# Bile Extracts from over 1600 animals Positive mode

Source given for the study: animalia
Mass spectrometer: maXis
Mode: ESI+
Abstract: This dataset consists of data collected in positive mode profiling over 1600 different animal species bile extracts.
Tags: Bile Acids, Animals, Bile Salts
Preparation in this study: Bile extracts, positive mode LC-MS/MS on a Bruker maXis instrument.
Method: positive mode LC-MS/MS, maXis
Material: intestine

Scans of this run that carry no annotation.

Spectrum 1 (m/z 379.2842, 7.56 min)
|mz|Int. (%)|
|:---|:---|
|98.9853|6|
|121.0963|6|
|124.9969|10|
|133.1020|8|
|135.0769|6|
|184.0721|100|
|185.0742|6|
|185.1321|6|
|191.1337|5|
|191.1508|5|
|193.1293|5|
|193.1547|6|
|280.3002|5|
|284.3004|5|
|331.3099|6|
|334.2970|6|
|346.2516|5|
|347.2491|5|
|361.3174|7|
|377.2223|10|
|377.2527|11|
|377.3135|9|

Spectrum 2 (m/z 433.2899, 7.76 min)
|mz|Int. (%)|
|:---|:---|
|147.0412|69|
|165.0516|6|
|203.1030|4|
|204.1125|25|
|205.1199|17|
|223.1287|4|
|237.1462|17|
|251.1615|22|
|259.1635|7|
|332.1939|100|
|333.2007|69|
|334.2050|11|
|433.2888|100|

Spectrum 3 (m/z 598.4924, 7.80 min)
|mz|Int. (%)|
|:---|:---|
|161.1293|5|
|175.1477|7|
|184.0703|5|
|184.1095|5|
|198.1223|38|
|210.1593|7|
|212.1394|9|
|216.1310|6|
|221.1157|5|
|230.1508|100|
|231.1487|14|
|276.2329|5|
|327.2239|5|
|369.3437|7|
|401.2644|17|
|566.4702|6|
|567.4659|4|
|596.3611|4|
|596.4396|5|
|596.5162|5|
|598.4927|58|

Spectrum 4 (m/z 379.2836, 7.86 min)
|mz|Int. (%)|
|:---|:---|
|124.9985|6|
|135.1144|10|
|145.1043|6|
|179.1438|6|
|184.0715|30|
|193.1216|85|
|194.1185|6|
|205.1589|7|
|221.1490|4|
|263.1985|100|
|264.1985|19|
|319.2582|9|
|320.2596|5|
|347.2544|25|
|377.3227|5|
|379.2816|5|

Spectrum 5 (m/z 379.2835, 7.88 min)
|mz|Int. (%)|
|:---|:---|
|95.0871|9|
|124.9988|8|
|133.1011|11|
|135.1140|8|
|149.0670|9|
|149.1300|9|
|152.0565|8|
|167.1484|15|
|179.1473|9|
|184.0747|100|
|193.1155|44|
|205.1602|11|
|263.1990|80|
|264.2018|34|
|317.2933|11|
|319.2585|12|
|334.3201|10|
|347.2466|17|
|347.2955|8|
|360.3084|8|
|377.2710|19|
|377.3163|68|

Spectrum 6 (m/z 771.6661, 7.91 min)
|mz|Int. (%)|
|:---|:---|
|184.0743|36|
|397.3268|100|
|398.3287|26|
|399.3232|4|
|401.2629|5|

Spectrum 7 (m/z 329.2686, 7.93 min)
|mz|Int. (%)|
|:---|:---|
|125.0014|12|
|184.0731|100|
|185.0748|11|
|236.2354|67|
|237.2377|14|
|256.2610|4|
|264.2708|7|

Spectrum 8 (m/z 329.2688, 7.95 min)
|mz|Int. (%)|
|:---|:---|
|124.9971|9|
|184.0728|100|
|185.0773|5|
|236.2357|53|
|237.2377|11|
|264.2693|6|

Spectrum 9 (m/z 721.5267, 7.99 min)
|mz|Int. (%)|
|:---|:---|
|146.9815|27|
|184.0370|5|
|184.0724|56|
|268.2632|10|
|355.2237|4|
|367.3232|18|
|379.3138|11|
|538.3289|5|
|538.4539|100|
|539.4619|33|
|540.4731|44|
|541.4683|7|
|541.4844|7|
|662.4487|33|
|663.4579|11|
|664.4680|17|
|665.4688|8|
|718.4719|5|
|718.5635|5|
|719.4542|11|
|719.5548|7|
|721.5236|18|

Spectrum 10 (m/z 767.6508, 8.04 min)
|mz|Int. (%)|
|:---|:---|
|184.0741|10|
|365.3015|14|
|367.3169|100|
|368.3229|24|
|369.3258|5|
|373.2361|4|
|383.2477|4|
|421.3070|15|
|422.3091|5|
|423.3295|4|
|514.4590|7|
|638.4525|6|
|765.5020|7|
|765.5444|7|

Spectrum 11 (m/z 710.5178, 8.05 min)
|mz|Int. (%)|
|:---|:---|
|98.0964|6|
|146.9796|3|
|161.1345|2|
|184.0736|41|
|185.0764|5|
|293.2245|4|
|325.2469|6|
|349.1997|2|
|367.3167|31|
|368.3201|10|
|383.2148|2|
|456.2911|2|
|528.4748|3|
|652.4509|3|
|675.5226|3|
|676.5614|3|
|691.5826|2|
|707.4772|4|
|707.5040|4|
|707.5635|5|
|708.5464|6|
|710.5182|100|

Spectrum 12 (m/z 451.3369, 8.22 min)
|mz|Int. (%)|
|:---|:---|
|235.1640|1|
|239.1608|10|
|240.1623|2|
|295.1900|1|
|451.3369|100|

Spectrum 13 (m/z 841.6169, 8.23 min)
|mz|Int. (%)|
|:---|:---|
|413.2653|11|
|451.3367|100|
|452.3400|26|
|453.3444|5|

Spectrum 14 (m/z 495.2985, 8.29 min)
|mz|Int. (%)|
|:---|:---|
|104.1072|5|
|150.0483|3|
|159.2064|3|
|175.1008|4|
|178.0896|3|
|184.0746|11|
|195.1057|5|
|226.1458|3|
|242.2867|4|
|264.2733|3|
|268.2942|9|
|270.3233|5|
|272.3010|3|
|286.1285|3|
|336.3674|6|
|382.2135|3|
|382.3659|6|
|383.3671|3|
|436.3222|3|
|492.3947|4|
|493.3309|4|
|495.2990|100|

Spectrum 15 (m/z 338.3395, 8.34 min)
|mz|Int. (%)|
|:---|:---|
|107.0845|5|
|111.0803|7|
|111.1168|5|
|121.1040|4|
|125.0002|17|
|135.1173|8|
|139.1128|5|
|184.0721|100|
|185.0780|7|
|236.2339|11|
|250.2535|16|
|338.3364|10|

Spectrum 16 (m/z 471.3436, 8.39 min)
|mz|Int. (%)|
|:---|:---|
|134.0802|2|
|159.1272|2|
|184.0809|2|
|209.1086|2|
|237.1187|2|
|344.6992|2|
|401.2968|4|
|431.2635|2|
|437.3159|2|
|440.3543|3|
|457.3991|2|
|469.3785|10|
|471.3413|100|

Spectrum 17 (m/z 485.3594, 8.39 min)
|mz|Int. (%)|
|:---|:---|
|104.1061|4|
|105.0699|7|
|112.0882|3|
|148.1023|4|
|169.1074|4|
|171.0504|3|
|184.0738|7|
|205.0991|4|
|214.0838|4|
|221.0938|4|
|267.1475|4|
|309.1767|4|
|437.2574|4|
|439.3779|4|
|441.3146|4|
|442.3145|5|
|453.3493|4|
|470.4131|3|
|482.3638|7|
|483.3174|13|
|483.3569|12|
|485.3570|100|

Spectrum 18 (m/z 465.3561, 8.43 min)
|mz|Int. (%)|
|:---|:---|
|107.0543|6|
|114.0634|6|
|137.0910|5|
|144.0709|5|
|164.0255|5|
|179.0786|6|
|209.1365|6|
|239.1640|8|
|246.1293|5|
|250.1133|5|
|300.2459|5|
|313.2499|6|
|324.3195|7|
|362.2163|6|
|417.3285|8|
|425.3342|5|
|444.3502|11|
|445.3514|13|
|462.3523|7|
|463.2847|6|
|463.3410|6|
|465.3571|100|

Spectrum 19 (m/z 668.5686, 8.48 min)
|mz|Int. (%)|
|:---|:---|
|135.1175|2|
|268.2007|25|
|269.2026|3|
|300.2254|42|
|301.2301|8|
|369.3470|3|
|634.5216|2|
|636.4505|2|
|636.5435|13|
|637.5420|6|
|665.4347|3|
|665.4747|2|
|665.5660|3|
|666.5549|22|
|668.5689|100|

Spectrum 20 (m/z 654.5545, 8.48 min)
|mz|Int. (%)|
|:---|:---|
|109.1036|3|
|147.1188|3|
|149.1304|2|
|161.1302|2|
|175.1429|2|
|219.2083|2|
|254.1842|19|
|255.1833|3|
|286.2094|32|
|287.2186|3|
|290.2098|3|
|361.2389|3|
|369.3437|5|
|622.5288|17|
|623.5369|6|
|624.5327|3|
|651.3795|3|
|651.4617|3|
|651.5851|2|
|652.4725|6|
|652.5436|9|
|654.5536|100|

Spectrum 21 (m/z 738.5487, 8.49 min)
|mz|Int. (%)|
|:---|:---|
|142.0992|1|
|145.0997|1|
|184.0720|4|
|243.2095|3|
|260.2355|9|
|261.2365|2|
|278.2471|2|
|300.2881|2|
|369.3559|1|
|372.2464|1|
|396.3385|1|
|484.3222|1|
|542.4933|1|
|558.4855|2|
|560.4920|1|
|576.4914|1|
|682.4669|1|
|705.5610|1|
|735.4860|1|
|735.5974|2|
|736.5938|2|
|738.5484|100|

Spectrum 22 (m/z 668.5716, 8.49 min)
|mz|Int. (%)|
|:---|:---|
|112.0864|3|
|268.2003|23|
|269.2029|4|
|300.2266|42|
|301.2280|5|
|369.3531|3|
|636.5452|17|
|637.5443|8|
|665.4805|2|
|665.5681|4|
|666.5580|16|
|668.5714|100|

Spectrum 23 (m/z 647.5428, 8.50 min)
|mz|Int. (%)|
|:---|:---|
|145.0989|3|
|147.1187|4|
|149.1298|3|
|161.1330|5|
|175.1519|4|
|187.1457|3|
|264.1721|6|
|276.1917|12|
|278.1847|4|
|279.2055|71|
|280.2002|9|
|281.2219|15|
|282.1823|6|
|282.2187|6|
|296.1974|4|
|349.1967|4|
|369.3502|3|
|370.3623|3|
|628.5204|3|
|644.5339|37|
|645.5442|37|
|647.5471|100|

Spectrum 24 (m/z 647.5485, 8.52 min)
|mz|Int. (%)|
|:---|:---|
|147.1171|4|
|149.1345|3|
|161.1338|5|
|215.1818|3|
|264.1712|5|
|276.1944|12|
|277.2030|3|
|278.1875|3|
|279.2058|58|
|280.2051|7|
|281.2214|15|
|282.1736|2|
|282.2206|4|
|369.3505|6|
|644.5351|30|
|645.4135|5|
|645.5468|30|
|647.5500|100|

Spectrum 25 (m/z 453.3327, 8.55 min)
|mz|Int. (%)|
|:---|:---|
|128.0658|5|
|142.0862|6|
|147.9787|4|
|184.0649|5|
|188.0933|5|
|200.0945|4|
|263.1667|4|
|294.3080|4|
|326.2756|11|
|335.3126|4|
|338.3109|4|
|366.3377|8|
|394.3301|44|
|395.3366|6|
|413.3414|3|
|437.3278|3|
|438.3976|4|
|450.3078|4|
|450.3492|6|
|451.3129|6|
|451.3506|12|
|453.3359|100|

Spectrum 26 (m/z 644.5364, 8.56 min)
|mz|Int. (%)|
|:---|:---|
|147.1141|2|
|149.1393|3|
|161.1307|6|
|163.1524|2|
|265.1933|2|
|276.1977|21|
|277.1974|5|
|279.2034|57|
|280.2119|7|
|282.1853|3|
|335.1820|3|
|349.1991|7|
|369.3532|7|
|370.3433|2|
|641.4673|7|
|641.5264|3|
|641.5523|4|
|642.4401|5|
|642.4914|9|
|642.5850|7|
|644.5363|100|

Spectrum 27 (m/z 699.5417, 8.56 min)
|mz|Int. (%)|
|:---|:---|
|114.0659|7|
|146.9792|10|
|184.0731|100|
|196.0730|15|
|264.2641|9|
|514.4566|7|
|516.4774|10|
|640.4659|4|
|697.4722|5|
|697.5210|5|
|697.5707|4|

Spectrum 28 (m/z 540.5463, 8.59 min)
|mz|Int. (%)|
|:---|:---|
|149.1369|1|
|171.1228|1|
|184.0730|1|
|200.1243|1|
|200.9415|1|
|216.1069|1|
|250.2535|1|
|256.2633|4|
|257.2716|1|
|284.2971|2|
|293.1716|2|
|311.2969|3|
|348.2982|1|
|476.2594|2|
|497.3528|1|
|525.4033|1|
|537.3542|2|
|537.4254|4|
|537.4793|1|
|538.3868|4|
|538.4326|2|
|540.5444|100|

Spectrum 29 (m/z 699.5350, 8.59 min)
|mz|Int. (%)|
|:---|:---|
|114.0662|5|
|146.9816|10|
|184.0718|100|
|196.0728|14|
|264.2669|18|
|514.4566|9|
|516.4751|10|
|640.4662|9|
|697.4891|5|

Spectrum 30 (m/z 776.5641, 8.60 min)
|mz|Int. (%)|
|:---|:---|
|146.9796|1|
|184.0731|3|
|348.2859|2|
|349.1989|1|
|349.2868|1|
|367.3305|1|
|369.3449|1|
|494.3091|1|
|528.4718|1|
|594.4766|2|
|595.4898|1|
|596.5063|1|
|614.5062|1|
|652.4733|2|
|711.5259|1|
|773.4922|1|
|773.5612|2|
|773.6272|1|
|774.4458|1|
|774.5574|2|
|774.6052|2|
|776.5635|100|

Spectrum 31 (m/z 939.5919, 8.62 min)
|mz|Int. (%)|
|:---|:---|
|184.0724|8|
|257.2170|5|
|365.3075|4|
|369.3426|4|
|380.2439|3|
|473.3640|3|
|479.3656|8|
|521.3791|3|
|571.3617|3|
|738.5687|8|
|776.4454|5|
|776.5515|7|
|776.6094|3|
|935.6339|4|
|935.6700|4|
|936.6346|5|
|936.7154|7|
|937.5570|5|
|937.6781|5|
|937.7233|8|
|937.7818|4|
|939.5956|100|

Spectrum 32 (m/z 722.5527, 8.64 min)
|mz|Int. (%)|
|:---|:---|
|146.9826|2|
|184.0729|53|
|185.0766|3|
|260.2340|5|
|369.3506|3|
|542.4885|5|
|666.4799|3|
|720.4885|2|
|720.5569|4|
|722.5531|100|

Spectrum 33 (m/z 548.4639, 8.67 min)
|mz|Int. (%)|
|:---|:---|
|104.9671|3|
|181.0911|2|
|219.1363|2|
|223.1355|5|
|235.0765|2|
|336.3661|2|
|480.4559|2|
|516.4237|3|
|529.3762|3|
|531.3571|3|
|531.3972|3|
|532.3807|2|
|545.2905|4|
|545.3761|10|
|545.4727|3|
|545.5792|5|
|546.3166|3|
|546.3970|9|
|546.4559|5|
|546.5384|7|
|546.5671|10|
|548.4603|100|

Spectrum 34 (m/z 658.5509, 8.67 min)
|mz|Int. (%)|
|:---|:---|
|133.1014|1|
|147.1120|2|
|254.1824|1|
|276.1979|1|
|279.2028|1|
|286.2095|1|
|290.2082|19|
|291.2119|5|
|293.2303|1|
|341.2023|1|
|361.1979|1|
|361.2238|1|
|369.3517|2|
|375.3310|1|
|628.4857|3|
|629.4933|1|
|630.4879|3|
|654.5566|1|
|655.5656|5|
|656.4105|2|
|656.5402|6|
|658.5526|100|

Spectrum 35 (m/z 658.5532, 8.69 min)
|mz|Int. (%)|
|:---|:---|
|173.1353|1|
|215.1823|1|
|254.1839|1|
|279.2026|1|
|290.1183|1|
|290.1429|1|
|290.2091|20|
|291.2093|3|
|293.1991|2|
|361.2376|1|
|369.3355|2|
|375.3274|1|
|582.5081|1|
|583.5236|1|
|630.5179|2|
|655.4056|1|
|655.4626|2|
|655.5701|6|
|656.3969|1|
|656.4659|4|
|656.5414|7|
|658.5518|100|

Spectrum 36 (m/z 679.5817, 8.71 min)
|mz|Int. (%)|
|:---|:---|
|112.0859|10|
|184.0723|100|
|185.0738|8|
|293.2209|5|
|309.2483|7|
|311.2289|10|
|369.3474|5|
|676.5496|5|
|677.5712|11|
|679.5792|21|

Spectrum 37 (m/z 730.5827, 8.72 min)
|mz|Int. (%)|
|:---|:---|
|184.0722|100|
|185.0779|8|
|236.2362|10|
|238.2528|5|
|250.2509|17|
|252.2649|12|
|264.2669|47|
|265.2694|13|
|268.2621|6|
|278.2809|16|
|279.2880|5|
|282.2781|8|
|360.2552|9|
|369.3497|7|
|520.5057|5|
|532.4525|5|
|532.5019|19|
|533.5062|6|
|534.5269|5|
|550.5169|10|
|728.5959|29|
|730.5920|12|

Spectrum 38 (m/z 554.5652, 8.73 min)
|mz|Int. (%)|
|:---|:---|
|95.0879|1|
|105.0588|1|
|119.0852|1|
|135.1199|1|
|236.2306|1|
|250.2492|6|
|262.1949|1|
|262.2515|21|
|263.2225|1|
|263.2558|8|
|264.2472|1|
|265.2698|1|
|280.2655|3|
|307.2444|1|
|364.3261|1|
|485.3643|1|
|536.4858|1|
|551.3572|1|
|551.4202|1|
|552.4309|2|
|552.5463|3|
|554.5629|100|

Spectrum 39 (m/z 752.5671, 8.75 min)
|mz|Int. (%)|
|:---|:---|
|146.9836|6|
|147.1140|4|
|161.1331|5|
|179.1770|5|
|184.0736|58|
|196.0763|4|
|257.2253|18|
|260.2364|6|
|274.2490|16|
|275.2379|7|
|292.2537|5|
|369.3534|7|
|383.2578|7|
|396.3489|5|
|566.4949|14|
|574.5088|4|
|720.5820|5|
|749.5298|13|
|749.6143|18|
|750.5402|12|
|750.6014|15|
|752.5645|100|

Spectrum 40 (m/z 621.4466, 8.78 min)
|mz|Int. (%)|
|:---|:---|
|125.9918|14|
|148.1116|20|
|161.1359|11|
|239.1204|54|
|245.2090|11|
|250.1755|19|
|253.1811|11|
|254.1865|12|
|290.2467|18|
|351.9567|18|
|352.9528|12|
|393.9771|22|
|415.9722|11|
|475.9940|15|
|477.9829|35|
|540.0090|90|
|541.0115|18|
|558.0140|27|
|618.4946|27|
|619.4385|19|
|619.5309|32|
|621.4502|100|

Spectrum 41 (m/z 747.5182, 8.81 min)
|mz|Int. (%)|
|:---|:---|
|146.9829|5|
|161.1326|9|
|184.0715|51|
|185.0747|7|
|349.1959|100|
|350.1962|16|
|369.3513|16|
|380.2880|5|
|383.2456|6|
|566.4854|45|
|566.5557|7|
|567.4949|11|
|690.4818|16|
|714.5652|6|
|715.5745|5|
|717.5991|11|
|719.6063|5|
|744.5154|8|
|744.5812|10|
|745.5110|24|
|745.6052|22|
|747.5219|63|

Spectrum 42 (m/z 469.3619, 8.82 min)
|mz|Int. (%)|
|:---|:---|
|109.0988|4|
|130.0670|2|
|170.1273|3|
|200.9464|4|
|208.0875|2|
|329.1668|5|
|436.2874|2|
|437.3086|2|
|437.3347|4|
|452.4271|4|
|453.3930|2|
|467.3490|4|
|467.3919|4|
|469.3640|100|

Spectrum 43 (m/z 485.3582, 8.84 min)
|mz|Int. (%)|
|:---|:---|
|106.0677|4|
|148.0800|4|
|155.0839|5|
|167.0872|4|
|206.1902|4|
|217.0850|5|
|248.1644|5|
|280.2909|4|
|319.2730|4|
|344.3444|4|
|360.2759|5|
|450.3456|4|
|455.3430|52|
|456.3316|15|
|456.3588|13|
|457.3691|5|
|464.4125|5|
|465.4191|4|
|468.3512|4|
|469.3965|4|
|483.3847|8|
|485.3577|100|

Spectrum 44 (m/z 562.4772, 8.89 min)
|mz|Int. (%)|
|:---|:---|
|104.9713|6|
|138.0945|5|
|147.0943|5|
|194.1149|5|
|196.0583|10|
|212.1644|4|
|260.2117|4|
|264.2651|4|
|325.2722|5|
|334.2626|4|
|387.3254|4|
|430.8559|4|
|527.4085|4|
|531.3679|5|
|541.3747|4|
|542.4070|4|
|545.4631|4|
|559.3784|23|
|559.5712|16|
|560.4121|31|
|560.5746|12|
|562.4757|100|

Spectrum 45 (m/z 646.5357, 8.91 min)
|mz|Int. (%)|
|:---|:---|
|264.1710|4|
|276.1934|2|
|279.1717|2|
|279.2035|7|
|280.1912|2|
|281.2191|3|
|282.1761|5|
|349.1978|4|
|462.3485|5|
|612.4947|21|
|613.4934|10|
|613.6106|2|
|614.5114|37|
|615.5110|13|
|616.4470|2|
|616.5199|13|
|617.5251|3|
|627.6205|2|
|643.4677|5|
|644.5334|20|
|644.6146|2|
|646.5361|100|

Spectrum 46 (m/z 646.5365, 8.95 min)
|mz|Int. (%)|
|:---|:---|
|264.1719|7|
|276.1971|7|
|279.2106|5|
|280.2165|4|
|281.2255|4|
|343.2173|5|
|349.2019|7|
|462.3640|5|
|612.4946|35|
|613.4796|10|
|614.4224|5|
|614.5022|34|
|615.5035|10|
|616.5236|9|
|617.5350|4|
|643.4194|5|
|643.4969|5|
|643.5989|5|
|644.3937|5|
|644.5281|32|
|644.6159|4|
|646.5351|100|

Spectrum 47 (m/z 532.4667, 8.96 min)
|mz|Int. (%)|
|:---|:---|
|104.9861|2|
|106.0034|1|
|161.0972|1|
|193.0833|1|
|236.2373|1|
|265.1022|3|
|266.0915|1|
|303.2463|1|
|329.2321|1|
|444.3392|2|
|474.3473|1|
|476.3516|2|
|488.3661|1|
|513.3629|2|
|514.3965|1|
|514.4682|2|
|529.3825|1|
|529.4098|3|
|530.4008|3|
|530.4516|3|
|530.5531|2|
|532.4614|100|

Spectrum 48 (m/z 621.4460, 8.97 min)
|mz|Int. (%)|
|:---|:---|
|176.0769|9|
|236.2371|6|
|237.1131|6|
|238.1438|4|
|239.1259|14|
|257.1306|4|
|331.9569|5|
|393.9678|7|
|413.9600|4|
|455.9709|5|
|455.9926|7|
|468.3552|19|
|469.3624|6|
|475.9920|6|
|477.9800|10|
|540.0032|28|
|558.0112|6|
|618.4637|4|
|618.5793|6|
|619.4363|13|
|619.5347|5|
|621.4467|100|

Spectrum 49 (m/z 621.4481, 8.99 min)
|mz|Int. (%)|
|:---|:---|
|147.1178|8|
|161.1267|6|
|175.1450|5|
|176.0743|9|
|236.2393|8|
|237.1085|10|
|239.1225|16|
|393.9607|10|
|415.9728|5|
|455.9870|8|
|468.3533|26|
|469.3595|10|
|475.9928|7|
|477.9850|12|
|539.9272|7|
|540.0041|36|
|558.0207|9|
|618.5071|7|
|619.4299|31|
|619.5293|8|
|619.5862|6|
|621.4415|100|

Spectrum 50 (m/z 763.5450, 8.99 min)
|mz|Int. (%)|
|:---|:---|
|147.0388|5|
|147.1143|7|
|184.0709|7|
|318.1785|45|
|319.1821|4|
|349.1931|15|
|363.2629|6|
|369.3439|11|
|395.2916|6|
|433.2912|5|
|730.5704|6|
|732.5911|8|
|733.5856|5|
|733.6335|5|
|759.5162|6|
|759.5901|6|
|760.4553|5|
|760.5294|13|
|760.6114|8|
|761.5158|32|
|761.5992|27|
|763.5477|100|

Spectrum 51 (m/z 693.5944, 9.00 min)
|mz|Int. (%)|
|:---|:---|
|147.1159|7|
|149.1319|4|
|161.1317|6|
|184.0723|60|
|185.0772|6|
|291.2008|9|
|293.2194|46|
|294.2247|10|
|323.2718|4|
|325.2479|54|
|326.2468|13|
|349.1980|20|
|369.3508|13|
|659.5494|12|
|660.5496|5|
|661.5633|15|
|662.5703|7|
|690.4541|4|
|690.5985|12|
|691.5082|11|
|691.5672|16|
|693.5897|100|

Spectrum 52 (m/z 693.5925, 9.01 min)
|mz|Int. (%)|
|:---|:---|
|109.0992|4|
|135.1146|5|
|147.1160|4|
|161.1335|8|
|184.0728|47|
|291.2075|9|
|293.2202|52|
|294.2241|10|
|323.2605|5|
|325.2456|57|
|326.2497|9|
|349.1970|17|
|350.2015|4|
|369.3457|12|
|370.3495|5|
|659.5527|6|
|661.5585|14|
|662.5676|8|
|690.5859|9|
|691.5232|8|
|691.5925|12|
|693.5916|100|

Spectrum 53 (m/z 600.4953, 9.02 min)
|mz|Int. (%)|
|:---|:---|
|131.0881|3|
|158.9692|2|
|162.9994|12|
|317.1811|3|
|322.2787|2|
|332.2423|2|
|383.3323|4|
|384.3266|3|
|531.3273|5|
|532.3490|5|
|532.4628|11|
|533.4761|5|
|570.5351|3|
|571.4502|2|
|597.3972|2|
|597.4551|3|
|597.5870|3|
|598.3982|2|
|598.4441|5|
|598.4874|2|
|598.5892|6|
|600.4928|100|

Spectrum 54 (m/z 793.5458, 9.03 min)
|mz|Int. (%)|
|:---|:---|
|146.9808|20|
|349.1978|16|
|349.2232|18|
|367.3321|15|
|369.3524|16|
|391.2497|12|
|407.2950|17|
|542.4899|78|
|543.4921|43|
|666.4792|100|
|667.4818|40|
|668.4899|15|
|725.5547|75|
|726.5078|13|
|726.5579|31|
|727.5626|13|
|758.6274|11|
|761.6429|12|
|789.5540|13|
|789.5933|17|
|790.5900|66|
|791.5831|68|

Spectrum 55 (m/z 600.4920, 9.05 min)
|mz|Int. (%)|
|:---|:---|
|162.9989|30|
|163.1441|7|
|250.2521|7|
|251.2585|7|
|317.1744|8|
|369.3536|9|
|383.3320|54|
|384.3213|13|
|385.3326|6|
|531.3464|13|
|532.3291|6|
|532.4702|36|
|533.4590|7|
|534.4709|12|
|542.4648|6|
|570.4490|7|
|597.4799|15|
|597.5883|10|
|598.3441|6|
|598.4507|12|
|598.6069|16|
|600.4947|100|

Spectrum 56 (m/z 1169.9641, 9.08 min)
|mz|Int. (%)|
|:---|:---|
|405.3104|100|
|406.3147|28|
|423.3210|23|
|424.3233|7|
|446.3347|4|

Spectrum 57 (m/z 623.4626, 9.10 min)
|mz|Int. (%)|
|:---|:---|
|237.1107|12|
|239.1245|92|
|240.1292|8|
|255.1155|7|
|257.1343|4|
|477.9916|4|
|540.0032|12|
|620.4589|4|
|621.4445|24|
|623.4623|100|

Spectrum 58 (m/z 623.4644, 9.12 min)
|mz|Int. (%)|
|:---|:---|
|237.1112|21|
|238.1440|7|
|239.1253|100|
|240.1299|9|
|255.1186|23|
|257.1320|4|
|289.9433|4|
|340.3571|7|
|349.2028|4|
|393.9679|10|
|413.9734|5|
|456.0012|4|
|477.9850|10|
|540.0111|19|
|541.0123|7|
|558.0135|6|
|558.4865|4|
|620.4234|6|
|620.4678|7|
|621.4515|57|
|621.9189|13|
|623.4639|96|

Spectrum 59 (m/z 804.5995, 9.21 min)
|mz|Int. (%)|
|:---|:---|
|184.0715|4|
|203.0581|4|
|260.2380|4|
|328.2849|4|
|390.3335|4|
|433.2164|7|
|436.2212|3|
|447.1827|4|
|735.4165|3|
|802.5685|4|
|804.5983|100|

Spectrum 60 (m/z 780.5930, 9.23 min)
|mz|Int. (%)|
|:---|:---|
|109.1024|4|
|146.9790|4|
|175.1496|4|
|179.1132|2|
|184.0800|2|
|236.2383|6|
|243.2027|4|
|260.2383|15|
|261.2364|4|
|342.3339|4|
|378.2681|3|
|438.3819|3|
|585.5466|3|
|602.5506|3|
|666.4815|4|
|720.4961|3|
|725.5547|4|
|777.5093|4|
|777.5665|5|
|778.5132|3|
|778.5592|4|
|780.5932|100|

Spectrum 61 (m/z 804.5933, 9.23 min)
|mz|Int. (%)|
|:---|:---|
|97.1002|2|
|137.0507|2|
|184.0748|8|
|287.2299|2|
|300.8997|2|
|335.1786|2|
|389.2622|3|
|390.3352|2|
|405.2747|3|
|433.2154|2|
|435.1352|2|
|439.1974|2|
|498.3290|2|
|623.5587|2|
|774.6170|2|
|800.5900|2|
|801.5225|5|
|801.5695|8|
|802.3275|2|
|802.5317|4|
|802.6049|5|
|804.5905|100|

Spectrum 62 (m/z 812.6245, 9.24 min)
|mz|Int. (%)|
|:---|:---|
|164.1482|4|
|184.0713|27|
|219.0877|4|
|262.2479|4|
|282.2860|4|
|362.9238|4|
|369.3326|4|
|369.3600|4|
|419.2661|4|
|420.3423|4|
|442.2405|4|
|460.2681|6|
|545.1970|4|
|667.4797|5|
|781.5178|4|
|808.5566|5|
|809.4825|4|
|809.5896|5|
|810.5403|4|
|810.5895|5|
|810.6401|7|
|812.6241|100|

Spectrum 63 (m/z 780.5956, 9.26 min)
|mz|Int. (%)|
|:---|:---|
|161.1284|3|
|184.0716|5|
|201.1667|5|
|236.2392|3|
|243.1840|3|
|243.2103|6|
|260.2394|8|
|277.1317|4|
|349.1983|3|
|377.2355|5|
|383.3325|5|
|409.2198|9|
|596.4861|3|
|602.5094|3|
|776.5477|4|
|777.4669|6|
|777.5627|12|
|777.6441|4|
|778.4674|6|
|778.5204|10|
|778.5659|13|
|780.5954|100|
